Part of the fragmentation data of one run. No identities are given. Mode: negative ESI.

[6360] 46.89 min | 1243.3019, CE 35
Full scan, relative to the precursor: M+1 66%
strong (>30%): 673.733 838.087 907.405 1156.543 1181.701 1210.229 1224.629
medium (5-30%): 882.358 1211.080 1225.903

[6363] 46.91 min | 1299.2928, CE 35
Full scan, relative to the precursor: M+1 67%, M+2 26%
strong (>30%): 1137.453

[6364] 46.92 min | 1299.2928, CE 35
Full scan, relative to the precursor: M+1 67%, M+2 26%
strong (>30%): 867.181 891.443 1073.282

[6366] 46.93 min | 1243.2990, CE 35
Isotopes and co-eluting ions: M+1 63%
strong (>30%): 849.509 1060.212 1199.265
medium (5-30%): 627.711 658.417 707.509 1157.293

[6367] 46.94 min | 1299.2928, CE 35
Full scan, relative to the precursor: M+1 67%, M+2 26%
strong (>30%): 1086.509 1221.282

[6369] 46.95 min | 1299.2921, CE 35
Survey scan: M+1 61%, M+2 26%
strong (>30%): 814.535 1123.706 1231.369 1255.758

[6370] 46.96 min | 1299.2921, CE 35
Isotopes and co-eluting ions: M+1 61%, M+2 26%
strong (>30%): 703.449 921.233 935.415 1156.885 1222.967 1256.880
medium (5-30%): 488.447 525.316 685.635 893.595 1138.552 1211.871 1264.462

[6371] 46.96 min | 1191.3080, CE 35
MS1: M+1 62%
strong (>30%): 563.303 656.391 860.411 905.615 959.973 1143.477 1147.462 1161.649
medium (5-30%): 680.205

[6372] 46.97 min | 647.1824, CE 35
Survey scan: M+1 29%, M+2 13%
strong (>30%): 351.287 353.130 425.221 437.327 547.240 556.758 562.018 585.475 603.323 610.382 617.367 628.379
medium (5-30%): 203.055 245.009 310.942 451.261 496.999 510.520 515.254 516.950 566.741 584.114 587.332 595.497 601.042 629.166

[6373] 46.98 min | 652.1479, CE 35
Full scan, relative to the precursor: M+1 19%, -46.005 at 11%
strong (>30%): 607.692 608.365
medium (5-30%): 606.290
weak (<5%): 603.489 622.509 633.468 634.402

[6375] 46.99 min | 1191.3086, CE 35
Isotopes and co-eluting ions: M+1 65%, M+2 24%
strong (>30%): 678.645 803.574 985.525 1029.043 1118.215 1130.815 1171.974 1173.696
medium (5-30%): 839.655 980.179 987.512

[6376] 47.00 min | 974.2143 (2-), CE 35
strong (>30%): 324.901 502.287 597.414 667.579 810.774 885.170 929.327 930.143 955.892
medium (5-30%): 306.886 323.361 384.308 431.254 448.545 471.564 513.413 540.305 640.381 655.968 695.704 698.560 702.380 730.079 733.578 746.524 787.745 802.524 811.444 826.917 844.263 850.511 887.443 888.580 937.226 1297.759 1385.343

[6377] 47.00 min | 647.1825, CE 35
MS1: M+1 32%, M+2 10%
strong (>30%): 451.285 515.182 628.518
medium (5-30%): 311.351 318.146 330.246 331.250 413.436 437.777 527.107 567.373 587.750 591.411 601.219 613.604 617.250 624.759

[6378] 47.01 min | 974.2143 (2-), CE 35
strong (>30%): 484.307 671.411 812.437 834.462 845.182 860.013 930.220 956.301 957.712 1676.816
medium (5-30%): 307.169 323.102 386.359 399.106 432.569 447.107 467.255 480.411 517.306 603.527 606.207 613.574 649.705 661.087 666.114 668.139 705.228 768.486 827.496 854.251 912.345 944.358 945.549 1549.182

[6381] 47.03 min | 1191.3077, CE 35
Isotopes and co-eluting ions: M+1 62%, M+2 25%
strong (>30%): 465.218 670.931 685.651 790.270 816.007 860.974 909.519 918.434 996.261 1061.300 1147.736
medium (5-30%): 534.973 549.007 605.206 669.119 709.186 1071.567 1076.300 1174.488

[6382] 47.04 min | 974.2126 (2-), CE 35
strong (>30%): 332.150 436.370 516.415 541.291 549.482 594.011 678.879 702.125 762.019 764.485 795.435 888.218 929.514 930.440 934.228 938.649 956.461
medium (5-30%): 377.310 391.317 465.130 473.508 492.665 533.726 555.337 607.363 635.437 639.323 668.492 669.193 681.504 682.268 845.415 867.348 910.582 943.470 955.775

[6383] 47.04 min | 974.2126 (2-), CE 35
strong (>30%): 845.486 913.533 930.437
medium (5-30%): 294.640 377.848 505.390 542.937 605.169 606.163 636.591 660.558 669.530 705.280 742.013 754.442 764.436 781.620 796.670 827.034 853.290 888.697 912.378 944.626 956.333
weak (<5%): 536.315 847.346

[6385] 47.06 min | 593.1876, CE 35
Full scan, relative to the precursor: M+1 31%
strong (>30%): 563.278
medium (5-30%): 299.078
weak (<5%): 575.305

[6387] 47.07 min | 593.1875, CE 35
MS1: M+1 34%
strong (>30%): 563.277
medium (5-30%): 299.193

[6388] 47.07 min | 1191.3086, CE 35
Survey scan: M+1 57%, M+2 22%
strong (>30%): 861.280 1029.180 1172.091
medium (5-30%): 526.126 595.431 624.510 648.678 714.707 985.395 1030.399 1058.817 1083.414 1102.219 1148.507 1149.378

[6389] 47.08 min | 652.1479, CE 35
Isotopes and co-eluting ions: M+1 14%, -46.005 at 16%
strong (>30%): 608.305
medium (5-30%): 314.259 606.562
weak (<5%): 313.246 592.415 622.199 633.287 634.402

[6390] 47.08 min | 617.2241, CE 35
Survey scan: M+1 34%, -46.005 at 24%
strong (>30%): 269.076 485.101 497.050 537.235 573.460 587.101
medium (5-30%): 225.148 259.035 263.062 278.160 289.120 323.342 341.222 347.095 366.809 383.201 390.422 395.165 397.379 407.098 408.900 420.071 424.852 451.129 455.255 465.169 467.158 473.452 487.091 529.401 531.173 544.982 577.272 597.269 598.230 599.491

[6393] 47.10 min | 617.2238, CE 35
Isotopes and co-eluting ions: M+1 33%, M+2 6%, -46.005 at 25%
strong (>30%): 485.160 537.134
medium (5-30%): 180.134 269.078 347.075 367.164 383.174 391.215 425.095 426.953 435.188 436.965 437.895 439.041 451.192 455.161 467.048 468.926 486.182 497.084 573.384 587.400 597.467
weak (<5%): 215.110 245.114 270.070 285.142 341.129 395.014 409.165 427.719 449.912 487.494 489.205 529.165 602.511

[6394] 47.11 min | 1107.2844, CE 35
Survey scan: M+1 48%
strong (>30%): 745.570 903.168 931.239 1058.290 1087.162 1088.597
medium (5-30%): 501.136 517.270 587.120 681.152 699.434 714.388 717.371 741.238 769.109 1032.590 1040.454 1063.222 1089.677
weak (<5%): 713.283

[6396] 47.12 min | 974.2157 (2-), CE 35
strong (>30%): 797.411 930.601 931.477 939.187 957.550
medium (5-30%): 355.052 356.906 442.136 464.199 473.270 517.444 531.352 538.424 540.258 564.311 680.854 707.361 752.593 761.510 763.206 778.352 813.547 837.292 845.275 847.924 869.618 870.971 887.500 888.326 903.488 911.588 913.641 940.284 945.706 953.544 1508.372

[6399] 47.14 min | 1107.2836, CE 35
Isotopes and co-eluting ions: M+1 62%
strong (>30%): 337.870 535.194 538.254 585.390 713.404 800.609 849.257 910.238 1031.476 1057.141 1058.346
medium (5-30%): 482.523 505.429 565.327 628.394 653.253 675.280 695.543 730.270 741.143 768.328 893.146 912.768 929.000 931.541 977.609 1020.273 1059.018 1063.862

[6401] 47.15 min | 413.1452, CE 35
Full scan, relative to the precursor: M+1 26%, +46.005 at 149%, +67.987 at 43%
strong (>30%): 209.095
medium (5-30%): 179.163 194.056 268.042 269.208 398.018
weak (<5%): 205.062 291.231 335.118 395.094

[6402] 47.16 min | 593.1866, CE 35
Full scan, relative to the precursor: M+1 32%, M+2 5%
strong (>30%): 563.285 564.298
medium (5-30%): 299.154
weak (<5%): 300.107 575.289

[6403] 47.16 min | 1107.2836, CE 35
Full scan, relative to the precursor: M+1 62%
strong (>30%): 845.854 952.666 979.659 986.997 1064.016 1077.923
medium (5-30%): 322.093 501.291 533.059 555.422 714.347 715.542 727.151 729.405 901.329 922.453 927.094 943.055 1046.145 1089.195 1090.480

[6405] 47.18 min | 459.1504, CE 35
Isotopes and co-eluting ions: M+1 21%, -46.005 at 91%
strong (>30%): 209.041 310.992 325.337 329.244 335.375 371.217 379.403 383.329 396.083 396.875 399.173 413.078 427.270 444.520
medium (5-30%): 163.925 261.156 262.953 361.326 373.335 421.051 441.212

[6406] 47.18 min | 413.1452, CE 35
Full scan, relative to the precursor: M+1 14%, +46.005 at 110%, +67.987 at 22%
strong (>30%): 194.106 209.123
medium (5-30%): 178.993 190.175 205.098 267.978 268.992 293.219 311.059 323.078 398.139
weak (<5%): 270.208 291.030 309.237 380.211 395.199

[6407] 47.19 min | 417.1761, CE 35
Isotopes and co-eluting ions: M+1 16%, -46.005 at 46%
strong (>30%): 371.036
medium (5-30%): 187.128 275.241 311.209 313.378 314.782 329.271 339.370 355.388 357.218 373.259 381.468 399.322 402.213
weak (<5%): 152.987 175.014 255.064 316.375 335.350 342.303 376.223 385.400 386.300 387.384

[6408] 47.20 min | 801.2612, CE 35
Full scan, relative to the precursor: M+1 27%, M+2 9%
strong (>30%): 311.094 771.409
medium (5-30%): 296.062 309.214 339.327 381.307 669.279 783.433
weak (<5%): 299.107 471.153 621.375 651.192 653.247 782.371

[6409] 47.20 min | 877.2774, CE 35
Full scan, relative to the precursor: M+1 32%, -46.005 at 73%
strong (>30%): 681.308
medium (5-30%): 295.070 715.360 832.384 833.258
weak (<5%): 313.197 327.116 532.904 620.572 726.801 735.383 797.607 829.217 858.228 859.338

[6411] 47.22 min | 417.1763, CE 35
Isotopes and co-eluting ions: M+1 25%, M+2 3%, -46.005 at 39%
strong (>30%): 371.142
medium (5-30%): 160.979 357.339 375.310 399.403
weak (<5%): 187.114 203.061 221.007 329.324 381.681

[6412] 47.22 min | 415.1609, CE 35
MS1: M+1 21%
strong (>30%): 341.223 371.298 397.324
medium (5-30%): 160.947 195.057 196.098 209.197 210.067 211.243 225.145 235.042 264.979 269.273 271.260 313.200 327.285 379.345 394.270
weak (<5%): 187.077 241.083 247.130 293.076 294.928 297.310 315.346 328.271 368.001 369.301

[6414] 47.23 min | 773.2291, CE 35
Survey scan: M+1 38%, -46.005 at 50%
strong (>30%): 361.324 577.130 688.285 699.181 728.751 729.380 743.149 755.240
medium (5-30%): 255.030 299.100 332.831 355.200 369.276 383.391 387.088 401.390 417.300 426.883 430.089 575.574 579.549 592.509 597.200 609.238 611.306 623.097 641.265 687.416 695.601 701.071 712.627 721.113 727.179 736.478 737.767 751.401

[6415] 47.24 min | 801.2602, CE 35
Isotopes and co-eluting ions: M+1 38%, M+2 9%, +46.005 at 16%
strong (>30%): 311.118 771.339
medium (5-30%): 295.893 309.259 339.135 381.264 471.169 782.311 783.298
weak (<5%): 279.181 299.237 327.148 393.272 507.316 621.292 651.384 653.340 669.428 713.365 729.292 755.475 757.462

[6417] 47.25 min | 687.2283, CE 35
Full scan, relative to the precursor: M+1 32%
strong (>30%): 311.132 657.250 669.336
medium (5-30%): 331.218 463.189
weak (<5%): 357.116 507.318 563.296

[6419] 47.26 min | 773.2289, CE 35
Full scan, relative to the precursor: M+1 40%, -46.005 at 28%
strong (>30%): 330.194 361.294 383.129 577.116 666.628 699.073 727.283 728.360 729.355 743.434 754.390 755.237
medium (5-30%): 281.975 348.288 399.188 503.121 519.630 545.072 575.361 591.616 593.402 597.436 610.087 614.452 635.388 644.119 652.740 671.436 690.913 693.315 694.097 701.434 713.267 716.471 742.151 752.831

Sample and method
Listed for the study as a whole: Petroselinum crispum, blank sample
Mass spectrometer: LTQ-FT (Thermo Fisher Scientific)
Sample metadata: tissue: root; cultivar: Paramount; organism: Petroselinum crispum
Dataset: LC-MS analysis of parsley
